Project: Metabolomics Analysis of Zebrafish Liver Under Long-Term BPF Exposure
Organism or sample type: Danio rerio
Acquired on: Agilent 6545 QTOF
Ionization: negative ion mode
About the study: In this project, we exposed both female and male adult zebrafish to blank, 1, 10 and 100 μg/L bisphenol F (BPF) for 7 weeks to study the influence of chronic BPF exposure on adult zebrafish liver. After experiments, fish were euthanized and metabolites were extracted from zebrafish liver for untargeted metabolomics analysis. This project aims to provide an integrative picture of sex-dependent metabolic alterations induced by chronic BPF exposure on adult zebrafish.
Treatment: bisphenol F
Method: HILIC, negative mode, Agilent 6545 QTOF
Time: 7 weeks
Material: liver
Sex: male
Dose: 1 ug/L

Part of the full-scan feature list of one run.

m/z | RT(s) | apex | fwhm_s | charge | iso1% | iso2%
124.0 | 369 | 1.8e5 | 11 | 1 | 2 | 3
249.0 | 369 | 1.1e4 | 12 | 1 | 6 | 9
80.0 | 369 | 4.8e3 | 11 | 1 | 9 | -
999.1 | 369 | 5.5e2 | 9 | - | - | -
624.1 | 369 | 5.5e2 | 12 | - | - | -
749.1 | 369 | 5.2e2 | 12 | - | - | -
874.1 | 370 | 6.0e2 | 11 | - | - | -
168.0 | 370 | 4.3e2 | 7 | - | - | -
318.1 | 371 | 7.8e2 | 9 | - | - | -
171.0 | 372 | 8.1e2 | 8 | - | - | -
143.1 | 372 | 3.5e2 | 9 | - | - | -
271.0 | 378 | 7.1e2 | 10 | - | - | -
279.1 | 379 | 7.6e2 | 9 | - | - | -
165.0 | 379 | 3.7e2 | 7 | - | - | -
298.0 | 380 | 4.0e3 | 8 | 1 | 13 | -
808.1 | 380 | 1.2e3 | 7 | - | - | -
376.0 | 380 | 6.4e2 | 7 | - | - | -
403.6 | 381 | 7.9e2 | 8 | - | - | -
194.9 | 382 | 1.3e3 | 32 | - | - | -
116.9 | 383 | 1.0e3 | 25 | - | - | -
270.1 | 384 | 3.8e2 | 4 | - | - | -
195.1 | 385 | 2.9e3 | 17 | - | - | -
154.1 | 386 | 3.6e3 | 16 | 1 | 8 | -
319.0 | 386 | 2.5e3 | 10 | 1 | 13 | -
365.1 | 386 | 4.5e2 | 7 | - | - | -
165.0 | 386 | 4.0e2 | 21 | - | - | -
145.1 | 387 | 2.5e4 | 7 | 1 | 5 | -
291.1 | 387 | 1.3e3 | 6 | - | - | -
167.0 | 387 | 4.1e2 | 7 | - | - | -
128.0 | 387 | 3.5e2 | 7 | - | - | -
313.1 | 388 | 1.0e3 | 8 | - | - | -
127.1 | 388 | 7.9e2 | 9 | - | - | -
131.0 | 392 | 4.7e3 | 12 | - | - | -
205.0 | 392 | 9.2e2 | 8 | - | - | -
337.1 | 392 | 8.4e2 | 10 | - | - | -
305.0 | 393 | 9.0e2 | 8 | - | - | -
83.0 | 393 | 7.5e2 | 78 | - | - | -
113.0 | 393 | 4.1e2 | 7 | - | - | -
209.0 | 394 | 8.3e2 | 11 | - | - | -
487.2 | 394 | 4.8e2 | 6 | - | - | -
237.1 | 394 | 3.5e2 | 26 | - | - | -
173.0 | 395 | 4.1e3 | 21 | 1 | 14 | -
154.9 | 395 | 8.0e2 | 11 | - | - | -
179.1 | 395 | 5.3e2 | 19 | - | - | -
191.0 | 396 | 2.5e3 | 17 | - | - | -
129.0 | 396 | 1.0e3 | 14 | - | - | -
473.2 | 396 | 6.4e2 | 6 | - | - | -
232.9 | 396 | 6.1e2 | 11 | - | - | -
161.0 | 397 | 1.9e3 | 12 | - | - | -
147.0 | 397 | 1.7e3 | 30 | - | - | -
209.0 | 397 | 9.3e2 | 10 | - | - | -
341.1 | 397 | 7.3e2 | 10 | - | - | -
87.0 | 397 | 6.4e2 | 13 | - | - | -
104.0 | 399 | 1.5e3 | 7 | - | - | -
664.1 | 399 | 8.4e2 | 8 | - | - | -
286.1 | 399 | 4.1e2 | 8 | - | - | -
175.0 | 400 | 6.4e2 | 6 | - | - | -
132.0 | 400 | 3.6e2 | 9 | - | - | -
424.0 | 401 | 1.2e3 | 7 | - | - | -
688.2 | 401 | 9.4e2 | 7 | - | - | -
520.0 | 401 | 7.7e2 | 5 | - | - | -
502.0 | 401 | 4.7e2 | 5 | - | - | -
346.1 | 402 | 2.1e4 | 7 | 1 | 11 | 2
693.1 | 402 | 1.1e3 | 6 | - | - | -
173.0 | 402 | 7.4e2 | 9 | - | - | -
236.0 | 402 | 4.0e2 | 5 | - | - | -
79.0 | 403 | 1.1e3 | 8 | - | - | -
189.0 | 403 | 6.0e2 | 5 | - | - | -
266.9 | 403 | 5.5e2 | 6 | - | - | -
111.0 | 404 | 1.8e3 | 7 | - | - | -
143.1 | 404 | 3.4e2 | 16 | - | - | -
653.1 | 405 | 1.2e3 | 7 | - | - | -
418.1 | 405 | 4.7e2 | 4 | - | - | -
306.1 | 406 | 3.1e4 | 8 | 1 | 9 | 3
188.1 | 407 | 5.6e2 | 8 | - | - | -
613.2 | 407 | 5.0e2 | 6 | - | - | -
293.1 | 410 | 1.3e3 | 8 | - | - | -
146.0 | 411 | 5.1e4 | 10 | 1 | 4 | 1
488.2 | 411 | 3.1e3 | 10 | 1 | 19 | -
662.1 | 411 | 2.7e3 | 9 | 1 | 24 | -
102.1 | 411 | 1.9e3 | 11 | - | - | -
128.0 | 411 | 1.1e3 | 11 | - | - | -
540.1 | 412 | 8.4e2 | 8 | - | - | -
131.1 | 412 | 5.9e2 | 9 | - | - | -
321.1 | 413 | 5.3e2 | 5 | - | - | -
315.1 | 413 | 4.1e2 | 6 | - | - | -
225.1 | 414 | 5.7e2 | 8 | - | - | -
214.1 | 414 | 4.2e2 | 6 | - | - | -
320.0 | 415 | 1.2e3 | 6 | - | - | -
174.0 | 417 | 2.2e3 | 5 | - | - | -
474.1 | 417 | 4.8e2 | 4 | - | - | -
194.9 | 418 | 1.4e3 | 40 | - | - | -
154.0 | 418 | 3.6e2 | 8 | - | - | -
174.0 | 420 | 2.0e3 | 6 | - | - | -
265.1 | 420 | 3.9e2 | 4 | - | - | -
287.1 | 420 | 3.6e2 | 4 | - | - | -
132.0 | 421 | 3.6e4 | 11 | 1 | 4 | -
88.0 | 422 | 1.8e3 | 11 | - | - | -
115.1 | 422 | 4.4e2 | 68 | - | - | -
97.0 | 423 | 8.9e2 | 9 | - | - | -
103.0 | 423 | 7.8e2 | 14 | - | - | -
160.1 | 424 | 3.8e2 | 5 | - | - | -
179.1 | 425 | 1.2e3 | 9 | - | - | -
244.1 | 425 | 7.7e2 | 8 | - | - | -
134.0 | 426 | 4.4e2 | 12 | - | - | -
175.0 | 426 | 3.5e2 | 25 | - | - | -
117.0 | 427 | 3.1e3 | 7 | - | - | -
173.0 | 427 | 2.6e3 | 26 | - | - | -
162.0 | 427 | 1.2e3 | 8 | - | - | -
154.1 | 427 | 6.4e2 | 13 | - | - | -
168.0 | 427 | 5.3e2 | 8 | - | - | -
81.0 | 427 | 4.0e2 | 20 | - | - | -
209.0 | 429 | 4.4e2 | 5 | - | - | -
171.0 | 430 | 5.3e3 | 7 | - | - | -
327.0 | 430 | 9.8e2 | 7 | - | - | -
345.0 | 430 | 5.1e2 | 5 | - | - | -
166.1 | 430 | 4.9e2 | 94 | - | - | -
79.0 | 431 | 4.1e2 | 13 | - | - | -
323.0 | 433 | 3.3e3 | 7 | 1 | 11 | -
147.0 | 433 | 2.7e3 | 9 | - | - | -
558.1 | 433 | 1.2e3 | 8 | - | - | -
401.0 | 433 | 6.9e2 | 5 | - | - | -
101.0 | 434 | 1.4e3 | 8 | - | - | -
193.0 | 434 | 4.2e2 | 14 | - | - | -
145.0 | 435 | 5.5e3 | 9 | - | - | -
91.0 | 436 | 1.6e3 | 8 | - | - | -
503.2 | 437 | 1.8e3 | 18 | - | - | -
154.9 | 437 | 5.8e2 | 22 | - | - | -
232.9 | 437 | 4.4e2 | 19 | - | - | -
116.9 | 438 | 9.8e2 | 38 | - | - | -
84.0 | 439 | 5.6e3 | 522 | - | - | -
91.0 | 440 | 1.6e3 | 6 | - | - | -
487.1 | 440 | 4.0e2 | 5 | - | - | -
606.1 | 442 | 3.2e3 | 9 | 1 | 23 | -
425.0 | 444 | 4.6e2 | 7 | - | - | -
347.0 | 445 | 7.0e3 | 8 | 1 | 13 | -
426.0 | 445 | 2.9e3 | 10 | 1 | 13 | -
341.1 | 445 | 1.0e3 | 18 | - | - | -
504.2 | 445 | 3.8e2 | 16 | - | - | -
229.0 | 446 | 9.0e2 | 9 | - | - | -
613.1 | 447 | 3.9e2 | 4 | - | - | -
399.0 | 449 | 4.0e2 | 5 | - | - | -
237.0 | 450 | 4.7e2 | 9 | - | - | -
252.9 | 450 | 3.7e2 | 4 | - | - | -
182.0 | 451 | 4.5e2 | 4 | - | - | -
254.9 | 451 | 4.2e2 | 14 | - | - | -
140.0 | 452 | 5.6e2 | 11 | - | - | -
91.0 | 453 | 1.6e3 | 18 | - | - | -
79.0 | 455 | 1.7e3 | 16 | - | - | -
194.9 | 455 | 1.4e3 | 13 | - | - | -
89.0 | 455 | 6.4e2 | 19 | - | - | -
292.9 | 455 | 4.0e2 | 8 | - | - | -
133.0 | 456 | 1.1e5 | 14 | 1 | 3 | -
97.0 | 456 | 5.2e3 | 17 | - | - | -
115.0 | 456 | 4.6e3 | 16 | - | - | -
71.0 | 456 | 7.0e2 | 15 | - | - | -
231.0 | 457 | 1.0e3 | 10 | - | - | -
207.0 | 458 | 1.3e3 | 10 | - | - | -
153.0 | 458 | 1.2e3 | 10 | - | - | -
196.0 | 458 | 3.8e2 | 7 | - | - | -
135.0 | 459 | 1.4e3 | 13 | - | - | -
196.9 | 459 | 5.3e2 | 14 | - | - | -
259.0 | 462 | 1.4e3 | 14 | - | - | -
357.0 | 462 | 4.5e2 | 10 | - | - | -
91.0 | 465 | 1.5e3 | 4 | - | - | -
237.0 | 468 | 5.6e2 | 22 | - | - | -
81.0 | 468 | 3.6e2 | 67 | - | - | -
252.9 | 469 | 4.0e2 | 18 | - | - | -
289.0 | 470 | 1.4e3 | 8 | - | - | -
565.0 | 471 | 4.3e3 | 8 | 1 | 16 | -
665.2 | 473 | 1.4e3 | 16 | 1 | 37 | -
169.0 | 477 | 3.1e3 | 9 | - | - | -
115.1 | 477 | 3.9e2 | 63 | - | - | -
362.1 | 478 | 1.6e3 | 8 | - | - | -
119.0 | 480 | 1.6e3 | 40 | - | - | -
83.0 | 480 | 6.1e2 | 46 | - | - | -
173.0 | 481 | 1.7e3 | 11 | - | - | -
147.0 | 481 | 4.0e2 | 16 | - | - | -
163.0 | 483 | 3.7e3 | 28 | - | - | -
91.0 | 483 | 1.5e3 | 8 | - | - | -
185.0 | 484 | 5.2e2 | 12 | - | - | -
337.0 | 484 | 5.2e2 | 5 | - | - | -
149.0 | 485 | 6.8e2 | 15 | - | - | -
259.0 | 486 | 3.2e3 | 8 | - | - | -
506.0 | 486 | 6.9e2 | 23 | - | - | -
91.0 | 487 | 1.5e3 | 8 | - | - | -
139.0 | 487 | 6.1e2 | 13 | - | - | -
357.0 | 488 | 1.1e3 | 7 | - | - | -
270.9 | 489 | 2.0e3 | 14 | 1 | 12 | 15
348.9 | 489 | 4.3e2 | 12 | - | - | -
143.9 | 489 | 4.2e2 | 17 | - | - | -
194.9 | 490 | 1.6e3 | 38 | - | - | -
173.0 | 491 | 5.4e2 | 7 | - | - | -
80.0 | 492 | 7.3e2 | 12 | - | - | -
250.0 | 492 | 5.0e2 | 10 | - | - | -
196.9 | 493 | 8.2e2 | 5 | - | - | -
97.0 | 494 | 3.5e4 | 12 | - | - | -
194.9 | 494 | 8.4e3 | 7 | - | - | -
174.9 | 494 | 2.2e3 | 11 | - | - | -
99.0 | 494 | 1.1e3 | 12 | - | - | -
